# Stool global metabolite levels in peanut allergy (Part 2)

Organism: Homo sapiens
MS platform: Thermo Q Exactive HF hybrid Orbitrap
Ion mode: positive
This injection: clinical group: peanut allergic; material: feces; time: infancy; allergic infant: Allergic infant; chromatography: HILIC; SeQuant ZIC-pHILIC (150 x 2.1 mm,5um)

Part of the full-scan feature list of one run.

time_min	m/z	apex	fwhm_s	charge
3.37	282.0737	1.7e5	12	-
3.37	324.0849	1.6e5	14	-
3.37	314.1223	1.5e5	10	-
3.37	334.1636	1.5e5	16	-
3.37	397.2139	1.4e5	14	-
3.37	435.1704	1.2e5	14	-
3.37	397.2104	1.2e5	9	-
3.37	284.2080	1.1e5	7	-
3.37	319.1302	1.1e5	13	-
3.37	415.3223	9.8e4	22	-
3.37	243.1707	9.2e4	12	-
3.37	437.3239	8.8e4	9	-
3.41	180.1021	6.2e5	16	1
3.41	335.1607	6.1e5	11	1
3.41	485.1127	5.9e5	11	-
3.41	454.3507	4.2e5	14	1
3.41	297.1709	3.6e5	7	2
3.41	250.1117	2.9e5	18	-
3.41	345.1343	2.9e5	16	1
3.41	488.2705	2.4e5	10	-
3.41	469.3693	2.2e5	16	-
3.41	472.2778	2.2e5	14	-
3.41	347.1950	2.0e5	9	-
3.41	410.3282	2.0e5	10	-
3.41	330.2398	1.9e5	14	-
3.41	210.1699	1.9e5	11	-
3.41	333.1428	1.7e5	13	-
3.41	86.0969	1.5e5	16	-
3.41	587.2845	1.4e5	21	1
3.41	162.0587	1.3e5	7	-
3.41	405.2634	1.2e5	17	-
3.41	579.2743	1.1e5	10	-
3.41	419.3152	1.1e5	7	-
3.41	174.1492	8.8e4	9	-
3.44	164.0741	4.7e5	8	-
3.44	428.2506	4.7e5	11	-
3.44	389.2554	4.4e5	9	-
3.44	454.3540	4.0e5	14	1
3.44	158.0967	4.0e5	11	-
3.44	201.1235	3.8e5	8	-
3.44	393.1512	3.2e5	10	-
3.44	274.1430	3.0e5	10	-
3.44	212.1284	2.7e5	8	-
3.44	333.1457	2.5e5	13	-
3.44	347.1976	2.5e5	9	-
3.44	471.3847	2.3e5	15	-
3.44	193.1437	2.3e5	11	-
3.44	487.1092	2.2e5	11	-
3.44	258.1699	2.2e5	10	-
3.44	271.0955	2.2e5	23	-
3.44	488.2652	2.1e5	12	-
3.44	312.1445	2.1e5	11	-
3.44	314.2163	1.9e5	9	-
3.44	482.3504	1.8e5	28	1
3.44	515.1227	1.8e5	15	-
3.44	280.1544	1.7e5	10	-
3.44	131.1183	1.6e5	10	-
3.44	587.2895	1.5e5	19	1
3.44	591.0617	1.2e5	10	-
3.44	233.1112	1.2e5	12	-
3.44	358.2811	1.2e5	11	-
3.44	698.3220	1.1e5	11	-
3.44	500.3557	1.1e5	19	-
3.44	345.0969	1.1e5	13	-
3.44	453.3550	1.1e5	17	-
3.44	319.1276	1.1e5	20	-
3.44	417.3359	1.0e5	14	-
3.44	350.2076	9.7e4	14	-
3.44	215.1279	9.7e4	13	-
3.44	138.0916	9.4e4	17	-
3.44	593.0747	9.3e4	7	-
3.44	223.1542	9.0e4	9	-
3.47	355.2639	6.3e5	11	1
3.47	470.3859	6.2e5	12	1
3.47	346.2575	5.4e5	14	-
3.47	470.3816	5.2e5	15	1
3.47	392.3142	4.5e5	12	-
3.47	357.2783	4.3e5	14	1
3.47	220.1005	4.1e5	15	-
3.47	305.1865	3.9e5	8	1
3.47	484.3655	3.8e5	10	1
3.47	428.2469	3.2e5	13	-
3.47	316.2242	2.6e5	16	-
3.47	418.1870	2.4e5	10	-
3.47	515.1279	2.1e5	10	-
3.47	142.0978	2.1e5	8	-
3.47	203.1392	1.9e5	12	-
3.47	343.1648	1.8e5	12	-
3.47	232.1543	1.7e5	13	-
3.47	215.1397	1.6e5	10	-
3.47	270.1902	1.5e5	8	-
3.47	417.2017	1.5e5	11	-
3.47	187.1080	1.5e5	14	-
3.47	190.1440	1.3e5	8	-
3.47	327.2011	1.2e5	10	-
3.47	534.2343	1.2e5	8	-
3.47	292.1390	1.2e5	12	-
3.47	236.0949	1.2e5	8	-
3.47	405.1556	1.1e5	15	-
3.47	364.1751	1.0e5	14	-
